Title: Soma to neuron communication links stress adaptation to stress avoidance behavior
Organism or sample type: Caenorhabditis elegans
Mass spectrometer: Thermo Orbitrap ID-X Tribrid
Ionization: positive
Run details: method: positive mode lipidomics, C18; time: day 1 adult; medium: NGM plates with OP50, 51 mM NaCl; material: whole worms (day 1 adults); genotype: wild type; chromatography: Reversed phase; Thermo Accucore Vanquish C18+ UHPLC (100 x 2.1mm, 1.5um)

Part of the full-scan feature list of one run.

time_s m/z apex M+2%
950 768.5507 5.4e5 -
950 791.6273 3.7e5 -
950 1488.1357 3.1e5 51
950 686.5925 2.6e5 -
950 858.6235 2.5e5 -
950 1439.1231 2.2e5 -
950 847.6893 2.1e5 -
950 833.6739 2.0e5 -
950 860.6838 1.9e5 -
950 780.5894 1.9e5 -
951 1462.1186 1.2e6 52
951 544.4935 2.8e5 -
951 1484.1420 2.6e5 52
951 746.5248 2.2e5 -
951 746.6046 2.0e5 -
953 648.5560 7.7e5 -
953 1470.1252 6.2e5 43
953 834.6692 4.6e5 -
953 738.5402 3.1e5 -
953 798.5989 2.3e5 -
953 658.5614 2.2e5 -
953 1433.1140 2.1e5 -
954 791.6630 1.2e6 14
954 784.5845 1.1e6 -
954 844.6889 4.0e5 19
954 776.5557 3.9e5 -
956 872.6843 1.9e6 16
956 836.6129 9.2e5 14
957 628.5872 1.7e6 9
957 831.7058 1.3e6 17
957 760.6208 7.8e5 18
957 1489.2035 5.4e5 55
959 773.6156 9.9e5 -
959 610.5403 7.2e5 -
959 406.3033 2.0e5 -
960 714.6243 6.8e5 -
960 852.6466 6.6e5 -
960 664.5873 3.7e5 -
960 641.5112 3.3e5 -
962 766.5734 1.4e6 -
962 764.5822 7.4e5 -
962 796.5850 6.9e5 -
962 413.2661 6.6e5 -
962 670.6342 3.7e5 -
962 807.6815 2.0e5 -
963 511.5083 2.0e6 -
963 598.5404 8.9e5 -
963 556.5662 5.6e5 -
963 433.4766 4.8e5 -
963 493.4977 4.0e5 -
963 533.4902 3.8e5 -
963 761.6529 2.8e5 -
963 792.6124 2.6e5 -
963 622.5767 2.4e5 -
963 603.4959 1.8e5 -
963 688.5509 1.6e5 -
965 835.6894 1.1e6 17
965 684.6135 4.8e5 -
965 290.1597 3.3e5 -
965 692.5590 2.4e5 -
965 316.1754 1.7e5 -
966 691.5843 1.9e6 11
966 712.6447 1.5e6 -
966 756.7071 1.1e6 -
966 808.6265 6.9e5 23
966 759.6369 5.1e5 -
966 770.7227 4.3e5 -
966 336.2016 3.0e5 -
966 624.5927 2.9e5 -
966 728.6762 2.7e5 -
966 489.5391 2.5e5 -
966 742.6913 2.2e5 -
968 776.6158 1.9e6 -
968 1355.2243 1.7e6 48
968 497.5290 1.1e6 -
968 461.5079 6.6e5 -
968 1387.1670 2.7e5 -
968 1471.2267 2.1e5 -
968 1460.1392 1.8e5 -
968 606.5816 1.6e5 -
969 825.6448 5.9e5 12
969 1434.1240 3.7e5 54
969 801.6192 3.3e5 -
969 812.6533 2.7e5 -
969 740.5563 2.4e5 -
969 714.5670 2.1e5 -
969 803.6136 2.0e5 -
969 1142.6448 1.7e5 -
971 738.5404 3.9e5 -
972 686.5716 1.2e6 -
972 341.3047 5.7e5 -
972 701.5824 5.1e5 -
972 681.4844 4.7e5 -
972 615.4965 4.4e5 -
972 1258.0181 3.3e5 -
972 325.2735 3.3e5 -
972 638.5719 3.1e5 -
972 778.5717 1.8e5 -
974 840.6470 9.6e5 21
974 741.5542 8.1e5 -
